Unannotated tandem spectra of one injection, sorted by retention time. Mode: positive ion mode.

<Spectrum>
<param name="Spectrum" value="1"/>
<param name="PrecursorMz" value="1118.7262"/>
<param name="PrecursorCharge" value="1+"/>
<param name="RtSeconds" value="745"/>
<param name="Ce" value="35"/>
<mass>1031.7354</mass>
<I>100</I>
</Spectrum>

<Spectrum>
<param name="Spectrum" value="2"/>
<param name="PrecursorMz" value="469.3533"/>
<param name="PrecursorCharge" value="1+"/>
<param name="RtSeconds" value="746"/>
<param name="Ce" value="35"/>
<mass>337.7868 450.8829 320.0936 388.8934 446.9496 350.8785 423.0551 279.0579 357.1757 361.1793 291.2162 381.3605 445.8405 272.1223 308.3606 332.9200 315.0511 451.5044 282.0518 336.8221 265.0736 270.0642</mass>
<I>100 50 30 29 25 24 23 22 17 14 13 13 12 12 11 11 11 10 10 10 9 8</I>
</Spectrum>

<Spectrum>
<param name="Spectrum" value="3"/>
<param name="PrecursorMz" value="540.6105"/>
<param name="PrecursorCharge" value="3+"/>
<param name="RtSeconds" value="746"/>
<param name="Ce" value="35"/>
<mass>736.3307 336.1286 522.0823 409.1056 376.9456 671.3780 735.3976 394.0768 496.6349 443.2284 471.7548 408.0872 357.1105 427.1895 450.5519 348.4487 245.3135 411.1758 310.0295 478.0935 456.0942 407.0604</mass>
<I>100 70 68 54 27 23 17 17 15 15 14 13 12 11 11 11 11 10 10 10 9 9</I>
</Spectrum>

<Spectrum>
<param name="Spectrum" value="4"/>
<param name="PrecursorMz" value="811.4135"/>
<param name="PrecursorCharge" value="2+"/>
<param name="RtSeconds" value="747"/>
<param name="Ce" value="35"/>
<mass>736.6115 680.0856 788.1251 1164.5830 737.4790 1165.5457 723.1159 680.9374 793.5624 722.3710 1065.4241 665.8409 801.8559 666.6261 788.9222 1221.5852 727.7378 1222.6102 1066.4386 1166.6049 308.0522 792.8399</mass>
<I>100 54 20 18 17 12 10 9 8 8 7 7 7 7 6 6 6 5 5 4 4 3</I>
</Spectrum>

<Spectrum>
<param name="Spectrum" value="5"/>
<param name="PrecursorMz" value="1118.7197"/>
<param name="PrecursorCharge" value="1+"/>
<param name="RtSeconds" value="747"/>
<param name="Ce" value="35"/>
<mass>681.2066</mass>
<I>100</I>
</Spectrum>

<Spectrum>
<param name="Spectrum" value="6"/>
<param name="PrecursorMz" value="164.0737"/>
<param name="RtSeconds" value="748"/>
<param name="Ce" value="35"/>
<mass>147.0725 116.1550</mass>
<I>100 2</I>
</Spectrum>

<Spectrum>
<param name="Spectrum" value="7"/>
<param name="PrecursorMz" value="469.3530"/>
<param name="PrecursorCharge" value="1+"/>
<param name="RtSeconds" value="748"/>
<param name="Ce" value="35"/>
<mass>351.0439 423.1316 451.1335 403.3125 230.9359 337.9617 441.8316 432.6770 460.9392 396.3055 280.7953 282.3461 333.3371 340.1190 406.9995 369.4299 278.1108 337.0355 377.0621 378.9873 397.1433 310.0237</mass>
<I>100 65 59 53 49 49 47 46 35 29 27 27 26 16 15 14 14 13 13 9 9 9</I>
</Spectrum>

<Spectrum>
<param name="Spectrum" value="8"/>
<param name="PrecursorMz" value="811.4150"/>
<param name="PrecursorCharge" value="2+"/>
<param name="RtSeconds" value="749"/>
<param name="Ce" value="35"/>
<mass>736.6233 680.4692 737.4694 788.1658 679.7729 1164.5210 666.1128 1165.5803 793.4670 723.1030 722.3469 1066.5244 1065.4755 1222.6666 788.9656 1221.5997 801.7030 1166.6803 728.4441 727.6923 681.4814 994.4416</mass>
<I>100 33 24 19 17 15 14 12 9 8 7 5 5 5 5 5 5 5 4 4 3 3</I>
</Spectrum>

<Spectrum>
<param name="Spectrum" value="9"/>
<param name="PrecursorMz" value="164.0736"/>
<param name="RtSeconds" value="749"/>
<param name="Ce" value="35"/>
<mass>147.0909 116.1693</mass>
<I>100 2</I>
</Spectrum>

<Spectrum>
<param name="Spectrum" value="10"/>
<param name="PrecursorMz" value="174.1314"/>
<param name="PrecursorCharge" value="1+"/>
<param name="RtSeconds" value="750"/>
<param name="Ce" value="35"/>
<mass>156.1326 114.1219 128.0453 154.1050 157.1102 130.0800 162.9051 133.1655 153.0383 147.1428 86.0671 90.0553 121.0516</mass>
<I>100 69 63 56 52 22 18 8 7 6 5 4 1</I>
</Spectrum>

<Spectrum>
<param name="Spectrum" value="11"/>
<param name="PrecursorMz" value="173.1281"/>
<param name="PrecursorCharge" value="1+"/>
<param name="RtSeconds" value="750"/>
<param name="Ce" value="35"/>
<mass>132.0915 127.0474 131.0047 114.9870 96.8996 77.0152 149.8568 129.1073 112.9898 149.1919 142.9697 152.0601</mass>
<I>100 13 9 4 3 3 2 2 1 1 1 1</I>
</Spectrum>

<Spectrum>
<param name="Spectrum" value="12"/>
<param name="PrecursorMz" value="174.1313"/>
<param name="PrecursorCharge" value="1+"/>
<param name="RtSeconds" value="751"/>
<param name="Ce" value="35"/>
<mass>156.0853 157.1515 154.0764 132.0698 118.0260 162.8253 146.0235 130.1374 125.9459 147.0283 151.1800 151.9743 142.0034 84.9242 112.0723 159.1113</mass>
<I>100 95 91 67 26 22 20 16 5 5 5 4 3 3 2 2</I>
</Spectrum>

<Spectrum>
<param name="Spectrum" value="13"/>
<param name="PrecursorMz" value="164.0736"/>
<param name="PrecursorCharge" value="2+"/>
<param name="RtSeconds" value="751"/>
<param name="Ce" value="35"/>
<mass>147.0966 116.2094</mass>
<I>100 2</I>
</Spectrum>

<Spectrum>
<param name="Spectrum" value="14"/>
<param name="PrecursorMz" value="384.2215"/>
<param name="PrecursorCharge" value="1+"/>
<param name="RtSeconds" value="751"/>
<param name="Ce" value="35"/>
<mass>132.1547 252.9911 366.0850 367.1588</mass>
<I>100 4 1 1</I>
</Spectrum>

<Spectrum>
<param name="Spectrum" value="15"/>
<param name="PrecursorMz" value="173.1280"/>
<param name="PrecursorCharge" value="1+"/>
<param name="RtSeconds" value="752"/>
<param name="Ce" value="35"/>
<mass>132.1055 155.1631 145.1740 131.0315 127.0776 141.1344 158.1894 115.1354 149.9076 113.1039 129.0603</mass>
<I>100 40 20 9 6 3 3 2 2 2 2</I>
</Spectrum>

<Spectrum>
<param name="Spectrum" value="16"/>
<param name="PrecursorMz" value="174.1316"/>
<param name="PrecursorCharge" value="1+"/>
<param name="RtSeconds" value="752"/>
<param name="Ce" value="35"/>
<mass>156.0743 157.0918 114.0804 132.1227 133.0106 130.0303 118.0187 80.0676 93.1239 139.1359 76.0746 131.1373 101.9958 116.0963 151.1711</mass>
<I>100 72 47 27 15 14 11 6 5 3 3 2 2 2 1</I>
</Spectrum>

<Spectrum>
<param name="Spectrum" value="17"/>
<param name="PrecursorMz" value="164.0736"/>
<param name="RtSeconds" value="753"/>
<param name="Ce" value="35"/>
<mass>147.1299 116.1250</mass>
<I>100 2</I>
</Spectrum>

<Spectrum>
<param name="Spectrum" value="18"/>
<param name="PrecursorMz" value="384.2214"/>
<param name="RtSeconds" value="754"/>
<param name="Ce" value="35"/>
<mass>132.1362 253.0429 366.0881 316.0766</mass>
<I>100 5 3 1</I>
</Spectrum>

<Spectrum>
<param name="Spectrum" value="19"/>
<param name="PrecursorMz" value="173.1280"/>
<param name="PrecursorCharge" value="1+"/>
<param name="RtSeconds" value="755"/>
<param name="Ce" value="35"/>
<mass>156.1817 132.1123 145.1376 142.9992 130.0293 115.1447 128.8404</mass>
<I>100 42 6 3 3 2 2</I>
</Spectrum>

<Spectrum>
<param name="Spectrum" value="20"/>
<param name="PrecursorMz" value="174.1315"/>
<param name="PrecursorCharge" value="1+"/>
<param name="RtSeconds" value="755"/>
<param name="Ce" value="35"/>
<mass>156.1290 128.0988 114.0159 146.1403 118.1526 142.1443 161.9309 162.9690 159.2079 95.0901 115.1543 86.0441 139.1381 138.1740 142.9599 112.0372</mass>
<I>100 50 35 30 17 13 12 12 8 5 3 2 2 2 2 1</I>
</Spectrum>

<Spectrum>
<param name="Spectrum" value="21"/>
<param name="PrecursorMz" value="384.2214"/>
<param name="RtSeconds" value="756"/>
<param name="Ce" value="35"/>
<mass>132.1363 366.1707 252.9732 316.1494 264.2085</mass>
<I>100 5 4 2 1</I>
</Spectrum>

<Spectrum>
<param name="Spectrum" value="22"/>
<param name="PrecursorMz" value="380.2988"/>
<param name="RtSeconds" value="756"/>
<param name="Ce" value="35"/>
<mass>311.9684 249.1173</mass>
<I>100 12</I>
</Spectrum>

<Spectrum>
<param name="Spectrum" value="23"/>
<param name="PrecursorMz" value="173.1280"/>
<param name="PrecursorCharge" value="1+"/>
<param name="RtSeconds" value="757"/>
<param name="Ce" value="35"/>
<mass>156.1148 132.0364 155.1938 145.1695 127.1105 130.1692 149.9957 95.0943 153.1500</mass>
<I>100 51 22 4 4 4 2 1 1</I>
</Spectrum>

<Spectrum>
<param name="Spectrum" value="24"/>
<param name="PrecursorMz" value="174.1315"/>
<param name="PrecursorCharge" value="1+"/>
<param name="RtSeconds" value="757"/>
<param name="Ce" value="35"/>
<mass>128.0865 156.1375 154.1135 146.1514 133.0041 109.9800 163.1286 117.0987 144.1647 129.0631 166.1338 70.1036 88.0033 126.1505 115.0718 126.9582 158.9398 150.8377 100.0981 150.1617 131.1575 111.1041</mass>
<I>100 96 59 52 47 17 14 13 7 7 7 7 6 6 6 4 3 3 2 2 2 1</I>
</Spectrum>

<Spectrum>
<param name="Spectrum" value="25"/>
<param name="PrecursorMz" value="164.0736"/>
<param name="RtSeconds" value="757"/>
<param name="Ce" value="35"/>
<mass>147.0920 116.2195</mass>
<I>100 2</I>
</Spectrum>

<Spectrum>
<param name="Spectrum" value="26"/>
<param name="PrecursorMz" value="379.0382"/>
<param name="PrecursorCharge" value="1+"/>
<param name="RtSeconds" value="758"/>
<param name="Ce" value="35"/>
<mass>310.9811 310.0073</mass>
<I>100 30</I>
</Spectrum>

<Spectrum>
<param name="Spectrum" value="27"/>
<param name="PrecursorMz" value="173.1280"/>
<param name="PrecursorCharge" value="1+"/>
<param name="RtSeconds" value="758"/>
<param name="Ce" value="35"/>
<mass>156.1440 132.1453 145.1524 127.1001 149.9281 164.1447 165.0147 142.9333</mass>
<I>100 38 4 4 2 2 2 2</I>
</Spectrum>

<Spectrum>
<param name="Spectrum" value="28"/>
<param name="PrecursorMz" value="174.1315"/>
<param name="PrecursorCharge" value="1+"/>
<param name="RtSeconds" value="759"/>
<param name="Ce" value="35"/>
<mass>156.0931 153.9004 157.1971 132.1129 114.0846 133.1008 146.1870 163.1667 165.1322 140.1408 159.0180 131.1639 154.9685 144.0423 147.0564</mass>
<I>100 81 81 42 37 19 16 14 9 4 3 2 2 2 2</I>
</Spectrum>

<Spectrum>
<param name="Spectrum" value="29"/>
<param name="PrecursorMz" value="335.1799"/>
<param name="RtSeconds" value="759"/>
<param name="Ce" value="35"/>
<mass>203.9594 186.0981 317.0049 289.1264 303.1826 326.6818 222.0143 318.1209 300.2673 312.7732 313.7568 299.0994 120.1625</mass>
<I>100 64 26 4 3 3 3 2 2 2 1 1 1</I>
</Spectrum>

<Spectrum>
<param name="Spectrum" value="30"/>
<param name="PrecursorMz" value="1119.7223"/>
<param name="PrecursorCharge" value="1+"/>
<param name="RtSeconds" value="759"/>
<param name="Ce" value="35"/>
<mass>1092.1575 878.6754</mass>
<I>100 28</I>
</Spectrum>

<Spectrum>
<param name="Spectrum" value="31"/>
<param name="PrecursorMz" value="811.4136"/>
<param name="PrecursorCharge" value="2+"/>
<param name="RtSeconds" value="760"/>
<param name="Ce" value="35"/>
<mass>736.6145 680.6248 737.4484 679.8730 788.5635 1164.5957 666.1125 722.6639 1165.6177 801.7915 793.1701 787.9251 1222.5668 1065.5215 1066.3936 794.0936 1221.5469 727.6401 723.4109 994.4622 728.4655 1166.6575</mass>
<I>100 34 22 22 15 14 14 13 13 8 8 8 8 6 6 5 5 4 4 3 3 2</I>
</Spectrum>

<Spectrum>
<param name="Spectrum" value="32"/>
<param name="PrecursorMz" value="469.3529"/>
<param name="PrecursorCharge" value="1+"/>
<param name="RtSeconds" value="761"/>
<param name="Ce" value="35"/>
<mass>451.0758 409.3180 371.1192 379.1631 307.3843 452.0930 402.6884 422.0802 299.1683 308.2296 325.1530 249.9265 332.0555 179.2029 439.1671 198.9662 320.0744 249.1301 353.0766 382.1151 225.1841 377.0466</mass>
<I>100 44 32 24 23 23 15 14 12 11 11 10 10 10 10 9 9 9 9 8 8 7</I>
</Spectrum>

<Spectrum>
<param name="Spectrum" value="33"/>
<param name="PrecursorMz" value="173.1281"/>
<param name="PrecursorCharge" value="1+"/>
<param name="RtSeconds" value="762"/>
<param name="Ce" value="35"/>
<mass>156.1663 132.0741 145.0721 150.0813 95.1070 129.1386</mass>
<I>100 61 4 2 1 1</I>
</Spectrum>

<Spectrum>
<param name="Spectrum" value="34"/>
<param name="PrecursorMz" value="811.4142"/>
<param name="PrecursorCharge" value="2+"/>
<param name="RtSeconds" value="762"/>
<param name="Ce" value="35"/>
<mass>736.6576 680.1689 737.4608 788.2416 1165.6013 666.1906 722.7639 1164.5847 681.0791 1065.4492 793.9737 793.2486 1222.6410 1221.6415 727.7896 801.7361 1166.5435 789.0346 1066.5079 994.4597 723.6340 308.2714</mass>
<I>100 59 26 18 15 14 13 13 11 7 7 6 6 6 6 5 4 4 4 3 3 2</I>
</Spectrum>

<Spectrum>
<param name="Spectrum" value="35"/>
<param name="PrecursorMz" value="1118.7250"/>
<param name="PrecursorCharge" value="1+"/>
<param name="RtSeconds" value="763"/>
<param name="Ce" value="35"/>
<mass>699.2711</mass>
<I>100</I>
</Spectrum>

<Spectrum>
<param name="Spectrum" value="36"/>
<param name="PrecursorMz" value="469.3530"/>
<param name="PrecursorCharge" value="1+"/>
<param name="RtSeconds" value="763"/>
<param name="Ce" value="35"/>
<mass>451.0680 307.0642 452.0130 354.1451 460.8106 220.0386 340.1474 323.1882 407.9974 350.2243 393.4644 381.8951 255.2165 428.0207 258.1494 194.2176 380.1678 266.1761 245.1711 229.2195 379.3737 296.0068</mass>
<I>100 62 52 47 47 24 23 22 21 17 17 16 16 14 14 12 12 12 11 11 10 9</I>
</Spectrum>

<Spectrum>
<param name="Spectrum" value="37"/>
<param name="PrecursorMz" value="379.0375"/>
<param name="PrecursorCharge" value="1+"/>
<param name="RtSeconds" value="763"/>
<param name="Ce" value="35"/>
<mass>310.9713 309.9705</mass>
<I>100 30</I>
</Spectrum>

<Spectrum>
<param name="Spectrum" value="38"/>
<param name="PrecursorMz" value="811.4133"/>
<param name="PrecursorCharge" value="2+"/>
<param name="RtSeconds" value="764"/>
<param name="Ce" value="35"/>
<mass>736.6211 680.1209 788.1310 737.4633 1164.5466 1165.5801 722.7346 681.1005 666.5422 1221.5254 665.8900 1065.5258 1222.5901 801.8350 1066.4590 793.9708 1166.6628 727.7661 788.9726 793.1666 728.5609 994.4741</mass>
<I>100 52 20 19 15 12 11 8 7 6 6 6 5 5 5 4 4 3 3 3 3 3</I>
</Spectrum>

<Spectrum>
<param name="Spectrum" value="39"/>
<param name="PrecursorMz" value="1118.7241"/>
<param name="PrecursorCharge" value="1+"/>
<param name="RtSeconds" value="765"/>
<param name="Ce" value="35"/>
<mass>577.3804</mass>
<I>100</I>
</Spectrum>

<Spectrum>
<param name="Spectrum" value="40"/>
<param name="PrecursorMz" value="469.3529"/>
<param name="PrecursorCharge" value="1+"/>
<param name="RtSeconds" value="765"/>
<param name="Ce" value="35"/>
<mass>451.1316 307.1335 423.3091 379.1300 340.0804 394.2046 431.2173 377.2305 279.0135 390.9981 404.9211 450.5218 310.9790 276.7742 338.1465 425.1773 351.0761 169.1063 413.1472 249.1938 376.2129 453.0399</mass>
<I>100 67 31 20 15 14 10 8 7 7 5 5 5 5 4 4 4 4 4 3 3 3</I>
</Spectrum>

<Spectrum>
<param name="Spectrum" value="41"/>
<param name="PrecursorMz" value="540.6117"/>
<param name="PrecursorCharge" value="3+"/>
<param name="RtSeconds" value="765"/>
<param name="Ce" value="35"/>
<mass>410.9605 736.3779 336.0882 529.1722 522.7276 774.4888 451.1135 519.4366 512.0908 702.4462 409.1899 738.6337 407.3581 346.2551 334.0789 185.1266 443.3457 330.4144 332.3950 450.5002 347.3337 362.1069</mass>
<I>100 84 68 62 44 44 42 39 36 26 25 24 20 17 17 15 12 11 11 9 9 9</I>
</Spectrum>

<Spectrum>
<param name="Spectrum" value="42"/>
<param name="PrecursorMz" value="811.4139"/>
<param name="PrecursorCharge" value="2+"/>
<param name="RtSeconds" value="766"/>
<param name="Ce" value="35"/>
<mass>736.6097 680.1362 788.1072 737.4501 1164.4806 1165.5280 722.6534 666.1442 680.9404 793.1928 1221.5356 801.7228 1222.5664 1066.5588 1065.5457 794.0875 788.9503 727.7536 723.5217 994.3923 456.2479 1166.6670</mass>
<I>100 47 20 17 14 11 11 10 8 8 7 6 6 5 5 5 5 4 3 3 3 3</I>
</Spectrum>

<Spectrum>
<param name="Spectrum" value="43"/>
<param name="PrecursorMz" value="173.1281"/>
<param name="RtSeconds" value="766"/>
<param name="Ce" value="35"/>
<mass>156.0965 132.0079 149.9339 127.0650 129.1225 152.9378 117.1454 115.0400</mass>
<I>100 51 3 3 2 2 2 1</I>
</Spectrum>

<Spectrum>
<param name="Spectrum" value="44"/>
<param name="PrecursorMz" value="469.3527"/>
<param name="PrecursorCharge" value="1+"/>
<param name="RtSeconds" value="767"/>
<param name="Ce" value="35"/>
<mass>451.0222 307.1654 379.1429 452.2556 283.8555 382.9037 308.0466 318.0749 306.2290 333.0729 325.0707 308.9287 424.4045 438.4770 323.1880 407.0778 234.1057 335.0308 276.9367 433.0541 340.2560 290.1314</mass>
<I>100 38 15 10 8 7 5 5 5 4 4 4 4 4 4 3 3 3 3 3 2 2</I>
</Spectrum>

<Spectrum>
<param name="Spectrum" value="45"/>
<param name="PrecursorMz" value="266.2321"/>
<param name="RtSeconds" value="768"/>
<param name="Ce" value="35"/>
<mass>238.0315 202.0571 248.1382 251.0122 165.9574 249.0029 249.9909 193.1912 203.0095 167.0202 220.7593 138.0499 192.0342 239.1483 222.2222 240.8044 195.1438 223.0593 224.1526 168.1990 86.0298 150.1675</mass>
<I>100 76 26 22 19 18 12 7 7 7 6 6 5 5 5 4 4 4 4 3 3 3</I>
</Spectrum>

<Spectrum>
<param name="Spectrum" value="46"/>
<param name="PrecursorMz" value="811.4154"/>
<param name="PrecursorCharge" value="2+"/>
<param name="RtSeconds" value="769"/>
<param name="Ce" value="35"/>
<mass>737.0129 680.2102 736.3147 788.3122 1165.5229 681.0087 666.1711 1164.5007 722.8397 1066.5415 738.0231 793.2230 793.9415 727.7305 1166.6241 1221.7073 789.1516 1222.6079 801.8315 723.7111 1065.3945 728.4900</mass>
<I>100 44 21 17 16 14 12 8 8 7 6 6 6 6 6 5 5 5 5 4 4 4</I>
</Spectrum>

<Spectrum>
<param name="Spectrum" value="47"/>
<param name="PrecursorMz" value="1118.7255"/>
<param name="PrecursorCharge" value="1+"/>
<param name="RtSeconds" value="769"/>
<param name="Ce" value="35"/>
<mass>810.9731</mass>
<I>100</I>
</Spectrum>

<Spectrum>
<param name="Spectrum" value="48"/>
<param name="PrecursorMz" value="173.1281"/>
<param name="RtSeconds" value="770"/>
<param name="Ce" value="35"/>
<mass>156.1006 132.0125 145.1484 127.1328 117.1266 149.9060 161.1786 114.8490 143.1315</mass>
<I>100 71 5 3 3 2 2 2 1</I>
</Spectrum>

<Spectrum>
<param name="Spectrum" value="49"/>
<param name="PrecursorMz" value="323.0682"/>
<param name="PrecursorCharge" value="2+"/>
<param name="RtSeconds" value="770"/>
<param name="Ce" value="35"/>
<mass>130.0903 387.0724 516.0833 314.4947 291.5341 258.5839 285.6205 441.1131 396.0774 570.0578 388.1430 315.2226 517.1599 498.2215 286.3231 131.1339 339.2249 292.2091 276.6211 294.9094 266.9297 413.1048</mass>
<I>100 99 84 84 67 55 44 17 13 11 10 9 8 6 5 4 3 3 3 3 2 2</I>
</Spectrum>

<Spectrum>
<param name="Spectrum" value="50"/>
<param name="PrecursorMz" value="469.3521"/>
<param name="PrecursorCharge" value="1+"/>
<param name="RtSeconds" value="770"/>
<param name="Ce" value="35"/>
<mass>451.0854 307.1953 340.2118 460.1829 379.2719 433.1115 262.9655 452.1906 308.2085 199.0161 337.9796 456.9506 392.8316 247.0427 194.2098 455.3162 372.0778 234.2892 394.2368 336.0745 355.2903 327.3215</mass>
<I>100 30 28 18 15 9 8 7 7 6 4 4 4 3 3 2 2 2 2 2 2 1</I>
</Spectrum>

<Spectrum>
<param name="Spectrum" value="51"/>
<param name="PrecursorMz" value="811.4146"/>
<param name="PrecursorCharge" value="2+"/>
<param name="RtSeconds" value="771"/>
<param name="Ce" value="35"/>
<mass>736.6883 680.1628 737.4830 788.2537 1165.5739 722.8422 681.0156 793.5587 1164.5269 666.6047 1222.5884 801.9159 1066.4463 665.8705 1065.5032 1166.5320 789.0484 1221.6180 995.6001 723.6254 728.3416 1223.6875</mass>
<I>100 48 26 17 15 12 12 10 10 10 8 6 6 6 5 4 4 4 4 4 3 3</I>
</Spectrum>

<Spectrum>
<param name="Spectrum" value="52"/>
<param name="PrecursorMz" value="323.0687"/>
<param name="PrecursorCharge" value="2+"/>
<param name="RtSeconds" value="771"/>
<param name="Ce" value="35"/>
<mass>387.0722 130.1628 314.6386 516.0259 291.6232 258.6204 285.5966 441.0422 396.0554 570.0421 388.0965 517.1848 498.0281 286.2599 131.1729 276.4904 339.1660 277.2694 571.2205 442.1530 294.6725 412.6010</mass>
<I>100 100 85 76 62 52 50 13 12 11 9 7 6 4 4 3 3 3 3 3 2 2</I>
</Spectrum>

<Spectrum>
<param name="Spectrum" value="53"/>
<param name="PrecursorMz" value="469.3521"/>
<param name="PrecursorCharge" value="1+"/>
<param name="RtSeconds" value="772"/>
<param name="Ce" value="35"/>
<mass>451.3214 307.1050 340.2578 441.1991 210.1742 403.1570 431.4779 349.3046 428.1545 432.9795 449.0538 378.9800 308.0966 338.0410 394.1729 452.3087 305.9448 429.2298 406.9703 347.0320 324.9456 350.9874</mass>
<I>100 46 38 32 30 25 24 24 24 23 22 21 20 19 17 16 15 13 12 11 10 8</I>
</Spectrum>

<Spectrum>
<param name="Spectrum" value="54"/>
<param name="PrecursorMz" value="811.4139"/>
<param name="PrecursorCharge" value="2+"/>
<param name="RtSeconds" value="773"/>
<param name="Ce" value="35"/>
<mass>736.6198 680.0657 737.4592 788.1725 1164.5286 1165.5166 722.6309 681.0197 666.5156 1065.4553 1221.5651 665.7873 793.8660 1222.5374 793.0942 1066.5310 723.3827 1166.5942 994.4786 802.0643 788.9967 728.2282</mass>
<I>100 42 19 18 13 10 10 8 8 7 7 6 5 5 5 4 4 4 4 4 3 3</I>
</Spectrum>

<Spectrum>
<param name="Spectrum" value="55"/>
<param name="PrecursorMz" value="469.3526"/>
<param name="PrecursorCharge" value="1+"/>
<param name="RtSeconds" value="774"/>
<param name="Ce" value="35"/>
<mass>450.9123 340.0833 451.7272 365.0312 460.4298 433.2383 394.2707 447.4196 342.7489 187.8331 306.8732 241.9902 235.2322 304.2668 423.4474 387.2105 437.9010 391.4294 323.9222 431.9507 431.1217 203.0906</mass>
<I>100 44 41 20 14 12 11 10 7 7 6 6 6 6 6 6 5 5 5 5 4 4</I>
</Spectrum>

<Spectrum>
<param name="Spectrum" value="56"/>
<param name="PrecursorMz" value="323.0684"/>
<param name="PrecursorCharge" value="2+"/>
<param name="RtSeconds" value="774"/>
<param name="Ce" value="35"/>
<mass>130.0910 387.1542 314.6654 516.0457 291.6612 285.5717 258.6423 441.1045 388.1495 570.1069 396.0599 517.1446 286.1852 304.9130 412.8951 497.9973 276.4818 131.0453 442.1191 235.6031 294.7389 287.1721</mass>
<I>100 92 82 78 60 58 45 13 12 11 9 7 5 4 4 4 4 3 2 2 2 2</I>
</Spectrum>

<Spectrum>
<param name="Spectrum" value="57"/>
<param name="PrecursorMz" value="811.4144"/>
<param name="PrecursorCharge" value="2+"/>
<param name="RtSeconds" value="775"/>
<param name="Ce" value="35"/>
<mass>736.5592 680.5300 679.8679 788.1135 737.4581 1164.5374 666.0983 1165.5790 801.8271 722.3947 1065.5134 723.0955 793.9641 1221.5586 727.8032 793.2209 1222.6643 1066.4595 1166.5928 788.9998 666.9965 994.4395</mass>
<I>100 28 27 18 16 16 15 11 8 7 7 7 6 6 5 5 5 4 4 3 3 3</I>
</Spectrum>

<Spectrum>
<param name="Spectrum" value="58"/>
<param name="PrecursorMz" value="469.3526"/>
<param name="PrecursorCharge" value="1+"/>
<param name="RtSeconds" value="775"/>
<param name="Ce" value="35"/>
<mass>425.0985 450.8964 340.0872 460.7973 461.5407 411.9085 355.2644 405.4806 308.0406 335.1137 336.0843 307.0670 221.1970 368.9330 393.9654 155.1731 341.6639 323.2706 371.2941 303.2251 451.5320 263.2209</mass>
<I>100 93 69 55 54 41 40 29 27 26 24 24 23 23 21 21 20 19 17 15 15 12</I>
</Spectrum>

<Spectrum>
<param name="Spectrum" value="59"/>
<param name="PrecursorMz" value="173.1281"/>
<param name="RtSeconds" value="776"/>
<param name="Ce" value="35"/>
<mass>156.1049 132.1125 155.0878 126.8824 145.1567 110.0954 150.1655 164.1553 158.1814 143.0202 115.1054</mass>
<I>100 67 19 6 5 2 2 2 1 1 1</I>
</Spectrum>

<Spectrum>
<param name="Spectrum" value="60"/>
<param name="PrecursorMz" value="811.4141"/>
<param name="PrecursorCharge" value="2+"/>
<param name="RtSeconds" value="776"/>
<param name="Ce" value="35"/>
<mass>736.6378 680.0733 737.4642 788.1734 1164.5469 1165.5978 722.6535 666.0858 680.9929 1065.4974 1221.5789 801.7967 728.0305 1222.6436 994.4133 793.6152 723.4716 788.9665 792.9885 1166.5524 1066.5645 308.3214</mass>
<I>100 50 22 17 15 13 12 11 11 8 7 7 5 5 5 5 4 4 4 4 3 3</I>
</Spectrum>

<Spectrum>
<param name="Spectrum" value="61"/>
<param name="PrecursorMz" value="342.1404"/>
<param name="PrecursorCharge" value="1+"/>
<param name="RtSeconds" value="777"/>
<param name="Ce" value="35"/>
<mass>180.1737 273.9295</mass>
<I>100 1</I>
</Spectrum>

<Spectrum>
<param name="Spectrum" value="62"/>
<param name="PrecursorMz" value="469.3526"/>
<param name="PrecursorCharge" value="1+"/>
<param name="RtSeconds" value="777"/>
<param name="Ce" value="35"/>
<mass>451.2945 371.1082 453.3780 354.0138 322.2363 418.0154 355.9936 308.1619 414.6851 432.8456 369.3668 409.4167 303.8616 307.1046 263.7947 388.8341 444.9459 364.3885 424.9843 448.0114 348.1278 275.8786</mass>
<I>100 54 24 22 21 20 15 15 13 13 11 11 10 10 10 9 9 9 7 7 7 7</I>
</Spectrum>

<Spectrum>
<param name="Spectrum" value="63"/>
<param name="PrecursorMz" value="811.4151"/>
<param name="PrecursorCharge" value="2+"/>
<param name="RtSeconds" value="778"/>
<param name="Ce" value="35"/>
<mass>736.6857 680.5243 737.4932 788.2121 679.8458 1165.6554 666.2195 722.7477 1164.5789 793.6669 1222.6270 1066.5447 1166.6664 1221.5526 788.9455 1065.5383 801.8127 727.7632 995.4315 666.9179 792.8406 308.2727</mass>
<I>100 40 27 17 17 16 13 13 12 9 7 7 6 6 5 5 5 5 4 3 3 3</I>
</Spectrum>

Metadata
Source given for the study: Brassica oleracea var. capitata
Mass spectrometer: LTQ-FT (Thermo Fisher Scientific)
This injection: organism: Brassica oleracea var. capitata; cultivar: Satsukiou; tissue: leaf
Study: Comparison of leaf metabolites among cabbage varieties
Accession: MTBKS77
